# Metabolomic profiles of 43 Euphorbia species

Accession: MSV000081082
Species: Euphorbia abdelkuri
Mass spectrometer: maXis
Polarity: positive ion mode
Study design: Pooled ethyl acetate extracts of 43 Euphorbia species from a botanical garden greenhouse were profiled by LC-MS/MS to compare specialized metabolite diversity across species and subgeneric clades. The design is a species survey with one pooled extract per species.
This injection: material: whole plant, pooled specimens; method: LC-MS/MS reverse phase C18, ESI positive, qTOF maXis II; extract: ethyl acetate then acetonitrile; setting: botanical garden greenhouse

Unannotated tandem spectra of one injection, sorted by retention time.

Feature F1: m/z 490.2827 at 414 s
267.1733	0.086
277.1578	0.045
285.1833	0.041
295.1689	0.297
296.1713	0.035
313.1829	1.000
314.1819	0.237
355.1893	0.046
395.2201	0.033
473.2528	0.202

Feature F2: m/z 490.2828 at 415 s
253.1214	0.026
267.1739	0.074
277.1577	0.039
285.1836	0.037
295.1695	0.233
296.1703	0.027
313.1831	1.000
314.1831	0.162
355.1888	0.038
473.2518	0.100

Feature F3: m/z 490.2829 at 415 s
267.1751	0.089
277.1580	0.043
285.1854	0.045
295.1703	0.303
296.1725	0.035
313.1847	1.000
314.1840	0.231
355.1902	0.045
395.2237	0.032
473.2561	0.193

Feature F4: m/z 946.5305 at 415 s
251.1823	0.197
279.1754	0.557
295.1676	0.121
297.1854	0.391
313.1801	1.000
314.1835	0.151
339.1961	0.105
357.2041	0.150
379.2267	0.137
473.2564	0.168

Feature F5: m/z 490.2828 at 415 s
253.1236	0.026
267.1755	0.074
277.1598	0.040
285.1856	0.037
295.1708	0.242
296.1742	0.027
313.1855	1.000
314.1849	0.177
355.1924	0.038
473.2546	0.099

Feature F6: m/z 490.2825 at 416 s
267.1750	0.085
277.1591	0.042
285.1859	0.044
295.1711	0.287
296.1731	0.035
313.1855	1.000
314.1851	0.238
355.1917	0.046
395.2227	0.035
473.2565	0.202

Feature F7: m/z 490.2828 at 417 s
253.1228	0.027
267.1758	0.074
277.1589	0.038
285.1857	0.037
295.1708	0.258
296.1726	0.029
313.1846	1.000
314.1845	0.187
355.1899	0.040
473.2554	0.118

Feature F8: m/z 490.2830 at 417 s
267.1757	0.081
277.1585	0.046
285.1863	0.041
295.1707	0.304
296.1735	0.032
313.1854	1.000
314.1844	0.245
355.1904	0.047
395.2236	0.035
473.2555	0.191

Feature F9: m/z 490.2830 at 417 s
267.1775	0.086
277.1611	0.044
285.1886	0.040
295.1737	0.311
296.1758	0.036
313.1884	1.000
314.1876	0.244
355.1952	0.047
395.2257	0.033
473.2592	0.195

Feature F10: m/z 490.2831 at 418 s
267.1778	0.091
277.1627	0.049
285.1888	0.049
295.1732	0.334
296.1762	0.035
313.1878	1.000
314.1877	0.254
355.1952	0.049
395.2264	0.039
473.2603	0.220

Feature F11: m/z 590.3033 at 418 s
115.0547	1.000
209.0967	0.583
227.1057	0.196
265.1614	0.449
275.1393	0.204
283.1700	0.335
293.1541	0.962
311.1647	0.981
353.1756	0.500
555.2770	0.271

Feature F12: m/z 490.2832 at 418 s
267.1771	0.074
277.1608	0.038
285.1875	0.039
295.1722	0.255
296.1749	0.030
313.1877	1.000
314.1861	0.186
355.1930	0.042
395.2249	0.031
473.2582	0.136

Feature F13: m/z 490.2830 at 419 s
225.1242	0.035
253.1180	0.035
267.1709	0.090
277.1544	0.044
285.1811	0.040
295.1655	0.270
313.1792	1.000
314.1790	0.187
355.1845	0.039
473.2465	0.089

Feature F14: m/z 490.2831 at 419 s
225.1245	0.035
267.1709	0.090
277.1540	0.045
285.1805	0.046
295.1657	0.327
296.1681	0.037
313.1798	1.000
314.1788	0.269
355.1849	0.049
473.2471	0.204

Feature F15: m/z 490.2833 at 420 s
253.1196	0.032
267.1717	0.082
277.1558	0.040
285.1824	0.037
295.1665	0.279
296.1692	0.030
313.1803	1.000
314.1801	0.196
355.1857	0.043
473.2498	0.120

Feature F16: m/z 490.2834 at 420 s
267.1756	0.098
277.1600	0.049
285.1869	0.044
295.1712	0.343
296.1740	0.038
313.1859	1.000
314.1851	0.260
355.1916	0.051
395.2220	0.036
473.2566	0.213

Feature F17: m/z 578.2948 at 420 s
161.0997	0.210
201.1305	0.153
229.1632	0.242
267.1782	0.673
285.1885	0.326
295.1735	0.830
313.1848	1.000
331.1898	0.167
355.1941	0.253
501.2584	0.953

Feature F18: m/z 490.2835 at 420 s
225.1316	0.033
267.1796	0.083
277.1637	0.045
285.1902	0.043
295.1759	0.277
296.1784	0.031
313.1898	1.000
314.1900	0.207
355.1975	0.043
473.2635	0.125

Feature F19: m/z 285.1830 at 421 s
105.0694	0.102
119.0821	0.132
145.0972	0.123
183.1179	0.160
197.1264	0.141
199.1178	0.130
228.1489	0.137
229.1198	0.187
243.1433	0.131
285.1809	1.000

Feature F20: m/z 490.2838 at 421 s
253.1265	0.037
267.1785	0.097
277.1628	0.052
285.1892	0.049
295.1752	0.344
313.1897	1.000
314.1893	0.267
355.1948	0.055
395.2280	0.037
473.2628	0.211

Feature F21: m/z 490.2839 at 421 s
267.1798	0.099
277.1639	0.050
285.1895	0.048
295.1751	0.340
296.1785	0.037
313.1897	1.000
314.1893	0.268
355.1968	0.054
395.2285	0.036
473.2631	0.212

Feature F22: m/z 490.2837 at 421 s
267.1743	0.091
277.1581	0.050
285.1840	0.048
295.1696	0.343
296.1725	0.037
313.1840	1.000
314.1835	0.266
355.1902	0.050
395.2219	0.038
473.2549	0.209

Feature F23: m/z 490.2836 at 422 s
253.1220	0.032
267.1747	0.079
277.1584	0.044
285.1848	0.039
295.1701	0.279
313.1841	1.000
314.1838	0.203
355.1906	0.042
395.2209	0.031
473.2544	0.138

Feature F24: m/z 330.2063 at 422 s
123.0779	0.105
147.1148	0.066
149.0184	0.150
163.1071	0.153
169.1155	0.067
195.1091	0.103
207.1131	0.083
235.1060	0.081
295.1622	0.078
313.1784	1.000

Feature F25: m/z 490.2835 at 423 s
253.1226	0.029
267.1747	0.084
277.1589	0.041
285.1848	0.043
295.1697	0.266
296.1726	0.029
313.1836	1.000
314.1835	0.193
355.1891	0.043
473.2546	0.113

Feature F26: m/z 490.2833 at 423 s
225.1284	0.029
267.1757	0.081
277.1600	0.043
285.1854	0.041
295.1707	0.266
296.1735	0.033
313.1857	1.000
314.1846	0.203
355.1919	0.044
473.2566	0.124

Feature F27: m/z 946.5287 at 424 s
251.1831	0.240
279.1767	0.591
295.1697	0.126
297.1870	0.520
311.2036	0.126
313.1826	1.000
314.1834	0.130
339.1990	0.152
357.2079	0.189
473.2570	0.139

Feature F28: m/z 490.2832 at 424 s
267.1769	0.068
277.1619	0.036
285.1870	0.034
295.1732	0.236
296.1754	0.028
313.1878	1.000
314.1869	0.181
355.1934	0.039
395.2251	0.026
473.2595	0.121

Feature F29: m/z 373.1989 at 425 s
199.1138	0.079
217.1245	0.200
225.1297	0.041
253.1251	0.057
267.1761	0.079
277.1599	0.048
295.1717	0.324
313.1836	1.000
314.1874	0.133
355.1960	0.079

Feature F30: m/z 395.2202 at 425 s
83.0505	1.000
229.0883	0.355
239.1094	0.061
253.1258	0.088
267.1745	0.127
277.1632	0.077
295.1724	0.335
313.1828	0.210
377.2173	0.128
395.2247	0.332

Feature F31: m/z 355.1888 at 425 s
207.1211	0.142
211.1129	0.188
225.1299	0.181
227.1071	0.103
253.1264	0.144
267.1779	0.462
277.1632	0.232
295.1720	1.000
296.1725	0.161
313.1840	0.440

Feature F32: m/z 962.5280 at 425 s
267.1769	0.032
295.1721	0.111
313.1850	1.000
314.1865	0.100
355.1927	0.028
395.2245	0.028
473.2586	0.138
474.2612	0.023

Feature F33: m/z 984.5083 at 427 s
255.1333	0.022
267.1695	0.048
277.1531	0.026
285.1768	0.026
295.1642	0.159
313.1753	1.000
314.1788	0.127
355.1832	0.028
473.2463	0.096
495.2301	0.048

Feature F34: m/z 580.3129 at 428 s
225.1251	0.119
267.1725	0.375
285.1824	0.215
295.1674	0.458
313.1773	0.545
331.1870	0.125
355.1868	0.133
373.1989	0.153
503.2622	1.000
504.2650	0.142

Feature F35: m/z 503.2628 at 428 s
267.1661	0.763
285.1827	0.480
295.1655	0.841
313.1759	1.000
467.3172	0.401
469.3300	0.748
485.3260	0.952
486.3232	0.360
487.3303	0.641
503.2611	0.768

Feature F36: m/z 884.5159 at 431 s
105.0318	0.167
283.1686	0.094
311.1643	0.143
329.1736	0.100
431.2043	1.000
432.2065	0.145
493.2195	0.854
494.2218	0.141
570.2656	0.293
571.2712	0.057

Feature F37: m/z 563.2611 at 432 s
131.0474	1.000
239.1413	0.084
249.1617	0.077
257.1869	0.085
267.1720	0.185
285.1805	0.092
295.1655	0.247
313.1773	0.620
314.1819	0.210
563.2607	0.229

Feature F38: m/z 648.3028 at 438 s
105.0323	0.398
269.1561	0.316
283.1688	0.467
293.1501	0.277
311.1614	0.885
313.1783	0.378
329.1718	0.562
371.1872	0.260
389.1924	0.295
613.2577	1.000

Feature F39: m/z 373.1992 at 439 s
123.0775	0.071
217.1207	0.176
225.1284	0.071
241.1916	0.083
267.1748	0.157
285.1823	0.079
295.1642	0.371
313.1739	1.000
314.1751	0.112
373.1964	0.175

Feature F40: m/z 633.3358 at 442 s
121.0984	0.229
197.0942	0.233
247.1554	0.233
267.1697	0.239
277.1519	0.476
293.1492	0.389
295.1703	1.000
296.1634	0.225
311.1700	0.887
313.1775	0.300

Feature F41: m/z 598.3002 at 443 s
131.0509	1.000
227.1458	0.065
229.1604	0.068
267.1766	0.145
285.1877	0.098
295.1723	0.144
313.1831	0.299
373.2049	0.312
563.2687	0.372
564.2726	0.073

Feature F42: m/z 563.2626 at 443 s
103.0541	0.059
131.0502	1.000
132.0535	0.052
201.1294	0.042
229.1593	0.040
267.1764	0.101
285.1862	0.058
295.1714	0.104
313.1809	0.089
563.2707	0.176

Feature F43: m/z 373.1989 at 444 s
185.1330	0.148
227.1428	0.296
229.1589	0.188
255.1383	0.312
267.1780	0.130
285.1858	0.156
295.1690	0.162
313.1812	1.000
314.1832	0.130
373.2010	0.963

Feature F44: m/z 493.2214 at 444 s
105.0335	0.080
267.1749	0.129
295.1697	0.279
296.1716	0.100
313.1801	1.000
314.1824	0.380
439.3522	0.064
457.3596	0.096
475.3422	0.101
493.2192	0.083

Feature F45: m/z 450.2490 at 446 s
255.1368	0.402
283.2047	0.834
284.2086	0.287
295.1642	0.469
313.1789	1.000
373.1971	0.934
397.2982	0.345
415.3172	0.585
431.2505	0.295
433.3173	0.354

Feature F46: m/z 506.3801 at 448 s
453.3278	0.206
455.3467	0.160
457.3528	0.234
470.3264	0.115
471.3377	0.749
472.3464	0.154
488.3414	0.245
489.3470	1.000
490.3605	0.122
506.3808	0.260

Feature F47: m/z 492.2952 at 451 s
253.1200	0.027
267.1725	0.082
277.1570	0.040
285.1839	0.040
295.1676	0.279
296.1720	0.035
313.1780	1.000
314.1813	0.141
475.2623	0.049
475.3384	0.029

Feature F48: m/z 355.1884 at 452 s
211.1109	0.150
239.1080	0.115
239.1431	0.185
249.1619	0.140
267.1705	0.393
277.1558	0.279
295.1660	1.000
313.1801	0.509
315.1984	0.120
355.1866	0.775

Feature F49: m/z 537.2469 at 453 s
105.0330	1.000
109.1023	0.201
161.0939	0.234
225.1290	0.261
229.1530	0.208
267.1763	0.233
295.1755	0.340
313.1785	0.290
519.3500	0.189
537.2462	0.194

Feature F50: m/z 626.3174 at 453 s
83.0500	0.272
187.1103	0.169
269.1510	0.164
283.1668	0.324
311.1620	0.495
329.1732	0.506
371.1869	0.335
549.2535	0.167
591.2777	1.000
592.2735	0.215

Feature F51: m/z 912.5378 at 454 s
131.0481	0.543
255.1372	0.052
263.1256	0.047
267.1757	0.057
295.1671	0.099
313.1796	0.238
331.1848	0.052
373.1983	0.517
563.2641	1.000
564.2626	0.222

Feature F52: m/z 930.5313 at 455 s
83.0495	0.045
237.1272	0.121
269.1906	0.062
279.1735	1.000
280.1777	0.113
297.1834	0.206
357.2060	0.068
379.2250	0.144
457.2574	0.130
474.2836	0.267

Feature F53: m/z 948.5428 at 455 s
237.1268	0.149
279.1731	1.000
280.1772	0.157
295.1693	0.157
297.1842	0.249
313.1783	0.671
314.1830	0.089
379.2255	0.148
457.2590	0.133
474.2791	0.244

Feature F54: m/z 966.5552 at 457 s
255.1349	0.024
267.1731	0.049
277.1560	0.026
285.1816	0.025
295.1688	0.207
296.1733	0.027
313.1799	1.000
314.1825	0.142
355.1897	0.025
475.2698	0.115

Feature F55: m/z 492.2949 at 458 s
253.1223	0.020
267.1743	0.068
277.1582	0.032
285.1845	0.026
295.1696	0.210
296.1724	0.022
313.1821	1.000
314.1826	0.117
475.2708	0.056

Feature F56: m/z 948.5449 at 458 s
237.1277	0.125
279.1746	1.000
280.1771	0.133
295.1692	0.136
297.1853	0.238
313.1801	0.649
379.2262	0.142
457.2582	0.140
474.2836	0.243
475.2755	0.100

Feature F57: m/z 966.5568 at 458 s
267.1747	0.068
277.1570	0.036
285.1852	0.035
295.1693	0.247
296.1736	0.028
313.1813	1.000
314.1833	0.144
397.2369	0.026
475.2680	0.115
492.2993	0.032

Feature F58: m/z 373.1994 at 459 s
227.1429	0.151
228.1502	0.113
229.1581	0.165
255.1390	0.179
267.1743	0.136
285.1852	0.109
295.1695	0.321
313.1801	1.000
314.1836	0.166
373.2008	0.616

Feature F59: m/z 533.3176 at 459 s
95.0868	0.905
173.1329	0.740
267.1735	0.796
295.1721	1.000
296.1738	0.806
313.1772	1.000
457.3528	0.787
499.3343	0.930
515.3234	0.964
515.3541	0.742

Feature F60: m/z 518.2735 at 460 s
225.1266	0.064
237.1265	0.066
267.1768	0.208
277.1600	0.188
295.1704	1.000
296.1710	0.117
313.1785	0.203
337.1808	0.166
355.1917	0.209
501.3485	0.065

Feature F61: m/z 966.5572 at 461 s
267.1754	0.054
277.1600	0.029
295.1711	0.201
296.1721	0.026
313.1820	1.000
314.1845	0.124
355.1911	0.024
397.2383	0.028
475.2703	0.115
492.2964	0.038

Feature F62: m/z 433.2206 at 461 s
227.1432	0.084
255.1379	0.082
267.1759	0.085
295.1699	0.081
313.1820	0.576
314.1832	0.089
331.1906	0.065
373.2029	1.000
374.2073	0.147
415.3202	0.099

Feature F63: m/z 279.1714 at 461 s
121.0279	0.081
149.0224	1.000
174.0786	0.085
180.0977	0.089
193.1069	0.169
195.1170	0.081
206.1127	0.149
207.1173	0.094
219.0494	0.102
279.1706	0.135

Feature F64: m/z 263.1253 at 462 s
95.0837	0.095
111.0346	0.096
123.9739	0.131
173.0959	0.343
174.1021	0.790
175.1108	1.000
189.0977	0.166
192.1153	0.109
203.1100	0.290
221.1209	0.188

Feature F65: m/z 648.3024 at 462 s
105.0347	0.688
224.0797	0.302
269.1551	0.404
283.1706	0.317
293.1547	0.361
301.1787	0.284
311.1661	0.993
329.1745	0.541
371.1823	0.310
613.2688	1.000

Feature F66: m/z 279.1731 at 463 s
128.0642	0.269
149.0265	0.680
165.0727	0.262
179.0872	0.213
195.1150	0.245
209.1328	0.489
221.1283	0.438
223.1425	0.226
251.1760	0.227
279.1769	1.000

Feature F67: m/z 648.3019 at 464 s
105.0329	0.437
223.0771	0.225
283.1724	0.352
311.1668	0.548
313.1820	0.233
329.1758	0.434
371.1912	0.270
389.1956	0.214
613.2678	1.000
614.2732	0.217

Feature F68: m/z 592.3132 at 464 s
83.0501	0.218
267.1771	0.361
285.1875	0.194
295.1718	0.468
313.1834	0.773
355.1945	0.127
373.2042	0.146
475.2372	0.576
515.2696	1.000
516.2721	0.131

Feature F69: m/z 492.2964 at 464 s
267.1770	0.063
277.1613	0.032
285.1867	0.028
295.1722	0.202
296.1766	0.025
313.1851	1.000
314.1865	0.102
475.2744	0.051

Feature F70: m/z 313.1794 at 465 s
121.0649	0.298
155.0865	0.251
161.0965	0.225
171.0787	0.367
183.1185	0.273
211.1114	0.372
225.1239	0.381
267.1704	0.281
295.1673	0.365
313.1815	1.000

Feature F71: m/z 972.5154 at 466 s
279.1716	0.030
313.1790	0.030
314.1831	0.028
335.1581	0.053
395.1784	0.102
396.1812	0.042
497.2461	1.000
498.2491	0.603
498.3165	0.042
499.2475	0.055

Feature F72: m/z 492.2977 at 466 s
225.1264	0.023
253.1196	0.025
267.1721	0.082
277.1556	0.041
285.1826	0.033
295.1670	0.249
296.1696	0.029
313.1805	1.000
314.1807	0.115
475.2633	0.050

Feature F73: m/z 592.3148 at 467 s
83.0495	0.173
267.1728	0.312
277.1578	0.120
285.1831	0.147
295.1685	0.476
313.1797	1.000
314.1828	0.106
355.1867	0.117
475.2319	0.489
515.2625	0.670

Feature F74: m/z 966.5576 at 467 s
267.1725	0.046
277.1560	0.024
285.1828	0.023
295.1681	0.169
313.1801	1.000
314.1810	0.109
397.2339	0.022
475.2668	0.110
476.2680	0.023
492.2935	0.031

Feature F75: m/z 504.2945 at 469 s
267.1741	0.066
277.1594	0.039
295.1692	0.193
313.1783	1.000
314.1816	0.147
441.3336	0.058
451.3179	0.041
469.3307	0.127
487.2683	0.064
487.3401	0.161

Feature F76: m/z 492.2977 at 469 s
253.1205	0.024
267.1737	0.079
277.1573	0.038
285.1845	0.031
295.1689	0.239
296.1704	0.028
313.1821	1.000
314.1824	0.104
355.1887	0.022
475.2666	0.049

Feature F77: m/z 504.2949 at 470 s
267.1717	0.075
285.1823	0.033
295.1675	0.157
313.1788	1.000
314.1814	0.123
441.3311	0.042
451.3222	0.033
469.3307	0.119
487.2638	0.070
487.3378	0.124

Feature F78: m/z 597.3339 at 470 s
267.1739	0.417
268.1753	0.435
269.1798	0.411
295.1680	0.450
296.1702	0.508
297.1755	0.774
314.1812	0.580
315.1853	0.449
519.2817	1.000
520.2849	0.479

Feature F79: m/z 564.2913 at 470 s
157.0636	0.620
225.1243	0.148
227.1054	0.151
249.1608	0.106
253.1237	0.109
267.1716	0.597
277.1557	0.169
295.1661	1.000
296.1710	0.178
313.1777	0.402

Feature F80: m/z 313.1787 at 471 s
105.0636	0.163
120.9187	0.152
123.0814	0.181
135.0821	0.147
171.0741	0.218
207.1432	0.152
212.1239	0.213
235.1107	0.186
253.0936	0.150
313.1750	1.000

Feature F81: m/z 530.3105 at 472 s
123.0802	0.190
225.1287	0.112
227.1075	0.151
239.1799	0.104
253.1278	0.101
267.1777	0.533
277.1609	0.172
295.1687	1.000
296.1751	0.094
313.1810	0.312

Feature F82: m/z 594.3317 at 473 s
225.1271	0.164
267.1735	0.562
285.1830	0.337
295.1689	0.677
313.1795	0.807
331.1894	0.167
355.1889	0.187
373.1989	0.204
517.2803	1.000
518.2806	0.189

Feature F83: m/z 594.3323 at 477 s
161.0956	0.189
225.1263	0.166
267.1745	0.604
285.1848	0.340
295.1696	0.699
313.1801	0.819
355.1905	0.180
373.1999	0.204
517.2821	1.000
518.2812	0.203

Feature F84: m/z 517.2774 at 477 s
161.0982	0.306
229.1606	0.267
249.1585	0.275
267.1733	0.880
277.1566	0.308
285.1849	0.455
295.1678	1.000
313.1788	0.782
373.1965	0.303
517.2779	0.720

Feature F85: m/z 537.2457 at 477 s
105.0333	0.160
131.0483	0.070
267.1747	0.102
277.1589	0.051
285.1835	0.054
295.1678	0.193
313.1794	1.000
355.1960	0.044
521.2483	0.036
537.2440	0.065

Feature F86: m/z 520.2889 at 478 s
225.1227	0.052
237.1238	0.067
267.1703	0.164
277.1551	0.202
295.1657	1.000
296.1677	0.141
313.1755	0.263
337.1741	0.172
355.1857	0.188
520.2859	0.053

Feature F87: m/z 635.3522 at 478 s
89.0575	0.397
124.9993	0.316
133.0841	1.000
177.1133	0.680
291.2230	0.448
313.1784	0.217
314.1886	0.232
335.2502	0.249
617.4132	0.489
618.4254	0.399

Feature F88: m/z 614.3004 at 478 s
105.0320	0.652
161.0939	0.175
267.1707	0.507
285.1809	0.286
295.1653	0.657
313.1761	0.706
355.1855	0.186
373.1954	0.187
475.2285	0.929
537.2432	1.000

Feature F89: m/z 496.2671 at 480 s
105.0347	0.111
195.1153	0.055
237.1248	0.076
251.1805	0.058
269.1899	0.064
279.1715	1.000
280.1762	0.148
291.0970	0.073
297.1817	0.236
401.2089	0.260

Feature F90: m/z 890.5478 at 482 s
91.0553	0.741
109.1014	0.719
147.1207	0.927
149.1369	0.639
227.1282	0.672
229.1437	0.800
261.2242	0.924
273.1905	0.620
335.2603	1.000
890.5608	0.966

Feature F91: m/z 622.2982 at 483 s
157.0661	0.723
161.0951	0.085
247.1527	0.066
251.1405	0.067
265.1605	0.252
275.1447	0.129
283.1696	0.149
293.1576	0.446
311.1665	1.000
312.1710	0.166

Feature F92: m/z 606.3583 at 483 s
225.1258	0.071
267.1751	0.167
268.1749	0.044
277.1574	0.109
285.1797	0.044
295.1672	0.333
296.1700	0.079
313.1761	1.000
314.1816	0.117
529.2695	0.042

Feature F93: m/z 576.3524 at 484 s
195.1182	0.077
197.0938	0.053
223.1122	0.053
237.1295	0.093
251.1785	0.108
269.1871	0.068
279.1728	1.000
280.1725	0.118
297.1803	0.193
313.1772	0.049

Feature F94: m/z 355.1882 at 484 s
165.1316	0.024
199.0692	0.025
211.1091	0.052
243.1600	0.024
267.1695	0.096
277.1554	0.024
295.1668	0.209
310.3092	0.054
313.1754	0.125
355.1847	1.000

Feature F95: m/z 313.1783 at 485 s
123.0844	0.284
143.0876	0.324
145.0983	0.332
169.1041	0.487
183.1201	0.531
193.0998	0.435
197.1017	0.296
209.1328	0.499
295.1698	0.604
313.1809	1.000

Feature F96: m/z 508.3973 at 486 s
109.1006	0.702
135.1161	0.784
173.1325	0.685
175.1479	0.830
189.1638	1.000
191.1783	0.655
439.3545	0.936
457.3622	0.862
473.3428	0.778
473.3714	0.897

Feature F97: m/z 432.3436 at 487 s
173.1323	0.115
189.1581	0.072
191.1788	0.145
207.1361	0.082
379.2922	0.206
397.3096	1.000
398.3106	0.137
415.3181	0.841
416.3152	0.211
432.3400	0.220

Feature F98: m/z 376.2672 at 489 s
81.0314	0.082
81.0710	0.123
97.1015	0.073
145.1049	0.059
175.1116	0.156
193.1222	1.000
225.1497	0.234
315.1888	0.054
341.2848	0.065
359.2814	0.112

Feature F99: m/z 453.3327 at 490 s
95.0857	0.058
145.1012	0.057
205.1610	0.042
233.1490	0.096
417.3075	0.083
418.3045	0.070
418.3145	0.055
435.3213	0.109
436.3187	0.053
453.3383	1.000

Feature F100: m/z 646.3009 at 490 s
193.0886	0.081
223.0756	1.000
241.0851	0.176
265.1543	0.122
283.1709	0.085
293.1532	0.282
311.1646	0.393
313.1774	0.348
315.1940	0.079
569.2537	0.213

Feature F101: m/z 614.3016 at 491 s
105.0337	0.501
267.1749	0.479
277.1588	0.165
285.1854	0.265
295.1703	0.567
313.1808	0.613
355.1907	0.201
373.2025	0.189
475.2353	0.989
537.2511	1.000

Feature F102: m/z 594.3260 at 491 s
225.1275	0.177
267.1741	0.583
285.1852	0.311
295.1692	0.696
313.1798	0.789
331.1918	0.232
355.1898	0.258
373.2003	0.277
517.2822	1.000
518.2836	0.202

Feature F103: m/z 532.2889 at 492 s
225.1280	0.073
237.1264	0.075
253.1217	0.079
267.1750	0.267
277.1591	0.241
295.1694	1.000
296.1732	0.136
313.1799	0.293
337.1802	0.219
355.1906	0.227

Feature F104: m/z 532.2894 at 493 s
237.1270	0.064
249.1622	0.055
267.1755	0.200
277.1599	0.205
295.1711	1.000
296.1718	0.106
313.1816	0.226
337.1809	0.172
355.1911	0.202
395.2238	0.062

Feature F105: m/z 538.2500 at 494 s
105.0336	1.000
229.1576	0.149
267.1735	0.347
268.1811	0.171
285.1843	0.234
295.1694	0.370
296.1715	0.148
313.1787	0.606
314.1872	0.172
538.2529	0.338

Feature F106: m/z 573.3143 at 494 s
115.0545	0.475
209.0944	0.243
211.1127	0.229
227.1064	0.197
249.1638	0.114
267.1717	0.297
285.1872	0.196
295.1664	1.000
313.1814	0.737
314.1858	0.201

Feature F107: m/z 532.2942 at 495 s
237.1286	0.066
249.1644	0.064
267.1759	0.245
277.1605	0.241
295.1729	1.000
296.1748	0.124
313.1821	0.302
337.1811	0.249
355.1928	0.274
395.2222	0.078

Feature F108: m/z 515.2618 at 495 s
211.1122	0.077
239.1145	0.072
267.1776	0.081
277.1596	0.218
295.1699	1.000
296.1744	0.108
313.1788	0.275
337.1844	0.137
355.1952	0.204
499.3318	0.071

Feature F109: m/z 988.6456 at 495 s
267.1765	0.156
277.1603	0.177
295.1708	1.000
296.1753	0.133
313.1803	0.216
337.1792	0.206
355.1919	0.333
415.2122	0.171
439.3607	0.105
532.2899	0.432

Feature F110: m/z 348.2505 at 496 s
105.0689	0.074
133.0635	0.435
147.0786	0.191
149.0936	0.092
161.0605	1.000
175.0725	0.103
193.0876	0.391
207.0967	0.074
271.2097	0.121
299.1958	0.095

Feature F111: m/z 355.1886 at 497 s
207.1162	0.115
209.1348	0.125
211.1111	0.183
267.1767	0.352
277.1577	0.146
295.1702	1.000
313.1793	0.451
315.1917	0.129
337.1778	0.250
355.1909	0.834

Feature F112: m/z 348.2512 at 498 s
125.1313	0.043
133.0643	0.374
147.0820	0.129
149.0931	0.033
161.0604	1.000
175.0752	0.089
193.0856	0.443
207.1026	0.080
271.2033	0.139
299.2007	0.095

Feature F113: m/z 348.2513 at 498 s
133.0648	0.458
147.0802	0.074
161.0600	1.000
175.0740	0.099
193.0862	0.548
207.0999	0.128
271.2057	0.169
331.2195	0.021

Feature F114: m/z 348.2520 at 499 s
133.0648	0.250
147.0795	0.080
151.0742	0.039
161.0597	1.000
175.0750	0.073
193.0863	0.427
207.1015	0.061
271.2059	0.124
299.1968	0.065
331.2239	0.038

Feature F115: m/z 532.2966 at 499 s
237.1288	0.076
249.1656	0.068
267.1766	0.257
277.1611	0.279
295.1743	1.000
296.1742	0.112
313.1823	0.315
337.1823	0.219
355.1941	0.248
395.2234	0.069

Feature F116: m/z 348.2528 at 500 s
133.0658	0.461
147.0789	0.160
161.0593	1.000
161.0917	0.078
175.0743	0.087
193.0868	0.738
207.1034	0.073
271.2019	0.184
299.1932	0.056
331.2290	0.042

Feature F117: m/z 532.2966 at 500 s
237.1296	0.078
249.1652	0.078
253.1242	0.069
267.1768	0.281
277.1613	0.296
295.1746	1.000
296.1743	0.117
313.1826	0.336
337.1820	0.236
355.1935	0.277

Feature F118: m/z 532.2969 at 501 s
237.1287	0.085
249.1653	0.086
267.1768	0.333
277.1609	0.340
295.1749	1.000
296.1747	0.155
313.1828	0.409
337.1834	0.300
355.1938	0.344
395.2250	0.095
